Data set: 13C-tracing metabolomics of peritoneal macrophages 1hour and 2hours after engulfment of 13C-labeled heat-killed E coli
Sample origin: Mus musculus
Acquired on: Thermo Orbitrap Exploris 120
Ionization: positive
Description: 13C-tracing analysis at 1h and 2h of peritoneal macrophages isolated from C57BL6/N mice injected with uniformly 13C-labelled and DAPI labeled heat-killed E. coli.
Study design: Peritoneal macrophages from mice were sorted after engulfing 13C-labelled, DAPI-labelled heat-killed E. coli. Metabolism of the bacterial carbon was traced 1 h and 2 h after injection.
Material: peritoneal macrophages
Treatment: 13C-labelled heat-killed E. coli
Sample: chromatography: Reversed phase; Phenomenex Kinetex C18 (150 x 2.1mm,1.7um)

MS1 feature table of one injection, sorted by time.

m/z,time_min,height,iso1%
590.427,2.46,1.0e5,40
794.508,2.46,1.2e5,57
546.400,2.46,1.1e5,38
586.453,2.46,9.4e4,-
86.097,2.46,4.5e4,-
518.322,2.46,4.1e4,-
817.592,2.47,1.1e5,-
496.340,2.47,1.1e5,25
507.329,2.47,8.5e4,-
222.171,2.47,6.8e4,-
368.425,2.47,4.0e4,-
88.112,2.47,6.7e5,4
542.426,2.47,9.7e4,-
458.348,2.47,7.9e4,-
502.374,2.47,1.1e5,-
463.303,2.47,8.3e4,-
498.400,2.47,7.3e4,-
507.272,2.48,2.1e5,33
530.348,2.48,1.8e5,39
502.317,2.48,1.0e5,-
152.082,2.48,7.1e4,-
419.277,2.48,6.2e4,-
485.290,2.48,5.5e4,-
190.135,2.48,1.7e5,-
414.322,2.48,5.4e4,-
454.374,2.48,4.2e4,-
375.251,2.48,4.1e4,-
110.522,2.49,1.2e5,-
371.277,2.49,5.6e4,-
359.126,2.50,5.8e4,-
507.369,2.50,5.0e4,-
327.251,2.50,2.2e5,21
463.131,2.50,1.3e5,-
337.144,2.50,8.4e4,-
464.314,2.50,7.7e4,-
480.157,2.50,7.7e4,-
322.295,2.50,7.4e4,-
383.101,2.50,6.9e4,-
305.269,2.50,6.4e4,-
781.594,2.50,5.1e4,-
602.430,2.50,4.9e4,-
485.113,2.51,1.4e5,-
110.522,2.51,1.1e5,-
485.356,2.51,5.7e4,-
217.120,2.51,4.6e4,-
624.442,2.51,4.0e4,-
509.847,2.51,3.7e4,-
180.149,2.51,4.4e4,-
266.248,2.52,4.9e4,-
270.279,2.52,4.2e4,-
283.224,2.52,1.0e5,-
463.343,2.52,4.1e4,-
110.522,2.52,1.1e5,-
608.505,2.52,3.8e4,-
444.309,2.52,3.6e4,-
99.056,2.53,9.5e5,-
558.403,2.53,6.8e4,74
249.182,2.53,4.4e4,-
738.544,2.53,6.9e4,-
771.574,2.53,5.2e4,-
430.914,2.53,4.9e4,-
560.881,2.53,4.4e4,59
117.066,2.53,3.8e4,-
378.321,2.54,1.7e5,-
119.082,2.54,5.1e4,-
133.530,2.54,5.1e4,-
860.614,2.54,3.8e4,-
819.069,2.54,3.6e4,-
538.868,2.54,4.2e4,-
580.918,2.54,3.9e4,-
118.123,2.54,3.8e4,-
112.520,2.55,1.4e5,-
783.070,2.55,3.9e4,-
773.626,2.55,3.7e4,-
536.390,2.55,8.5e4,-
514.377,2.56,8.7e4,56
494.841,2.56,7.1e4,-
309.326,2.56,6.0e4,-
795.068,2.56,5.2e4,-
224.992,2.56,3.7e4,-
86.097,2.56,3.6e4,-
294.939,2.56,1.3e5,-
705.590,2.56,8.7e4,-
516.855,2.56,6.5e4,-
810.527,2.56,5.4e4,-
161.970,2.56,3.8e4,-
569.364,2.56,4.7e4,-
472.828,2.57,6.1e4,-
688.521,2.57,5.3e4,-
130.134,2.57,4.5e4,-
576.466,2.57,2.8e5,40
873.543,2.57,5.7e4,-
427.267,2.57,4.3e4,-
182.962,2.57,4.3e4,-
531.408,2.58,6.4e5,29
754.537,2.58,1.7e5,-
470.351,2.58,7.7e4,-
492.364,2.58,7.5e4,53
580.416,2.58,6.3e4,-
644.495,2.58,6.0e4,-
727.570,2.58,4.6e4,-
202.135,2.58,3.6e5,-
362.926,2.58,6.9e4,-
765.557,2.58,4.3e4,-
733.558,2.59,1.6e5,-
429.261,2.59,1.0e5,-
380.337,2.59,7.4e4,-
600.468,2.59,6.9e4,-
80.948,2.59,5.8e4,-
218.920,2.59,5.5e4,-
801.554,2.59,5.5e4,-
181.988,2.59,5.4e4,-
409.292,2.59,5.2e4,-
833.651,2.59,4.4e4,-
838.559,2.59,4.1e4,-
692.559,2.59,3.9e4,-
105.043,2.59,3.7e4,-
450.815,2.59,4.6e4,-
143.981,2.59,4.4e4,-
353.121,2.60,9.9e4,-
556.442,2.60,9.4e4,-
415.043,2.60,8.9e4,-
794.062,2.60,7.2e4,-
417.040,2.60,6.7e4,-
136.087,2.61,2.9e5,-
140.118,2.61,2.3e5,-
95.061,2.61,2.1e5,-
96.056,2.61,7.0e4,-
172.115,2.61,6.2e4,-
336.311,2.61,6.0e4,-
134.071,2.61,5.7e4,-
249.182,2.61,5.3e4,-
127.123,2.61,5.1e4,-
128.118,2.61,9.2e5,6
97.076,2.61,9.0e5,-
110.071,2.61,8.0e5,-
126.103,2.61,7.8e5,-
87.092,2.61,7.7e5,-
101.071,2.61,6.1e5,-
111.092,2.61,5.8e5,-
112.087,2.61,5.0e5,-
140.082,2.61,4.4e5,-
122.071,2.61,3.7e5,-
165.113,2.61,3.4e5,-
138.103,2.61,3.0e5,-
99.092,2.61,2.5e5,-
113.108,2.61,2.4e5,-
169.145,2.61,2.1e5,-
194.140,2.61,1.9e5,-
150.103,2.61,1.6e5,-
196.156,2.61,1.2e5,-
193.145,2.61,1.0e5,-
125.107,2.61,9.9e4,-
103.087,2.61,9.5e4,-
110.522,2.61,8.9e4,-
407.277,2.61,8.1e4,-
123.092,2.61,6.1e4,-
169.108,2.61,5.8e4,-
168.113,2.61,4.5e4,-
216.124,2.61,4.3e4,-
129.102,2.61,4.3e4,-
409.183,2.61,3.7e4,-
576.332,2.61,3.7e5,40
553.256,2.61,2.8e5,28
548.301,2.61,2.5e5,45
512.416,2.61,1.1e5,-
599.312,2.61,4.6e4,-
427.246,2.61,4.3e4,-
108.068,2.61,4.1e4,-
531.274,2.62,2.1e5,36
164.118,2.62,9.2e4,-
468.390,2.62,8.9e4,-
805.053,2.62,6.6e4,-
517.371,2.62,4.4e4,-
765.526,2.62,4.2e4,-
178.134,2.62,4.0e4,-
207.160,2.62,3.8e4,-
799.628,2.62,3.7e4,-
353.299,2.62,9.3e4,-
705.587,2.62,9.1e4,-
121.064,2.62,5.8e4,-
100.059,2.62,5.8e4,-
108.056,2.62,5.1e4,-
473.345,2.62,4.9e4,-
229.120,2.62,4.8e4,-
124.051,2.62,4.7e4,-
202.109,2.63,1.0e5,-
755.541,2.63,8.2e4,-
429.319,2.63,7.8e4,-
424.363,2.63,7.3e4,-
176.106,2.63,6.1e4,-
133.033,2.63,4.7e4,-
732.555,2.63,2.9e5,-
872.539,2.63,1.1e5,-
385.292,2.63,9.8e4,-
487.361,2.63,4.8e4,-
820.526,2.63,4.6e4,-
217.120,2.63,4.5e4,-
118.123,2.63,3.7e4,-
743.542,2.64,4.2e4,-
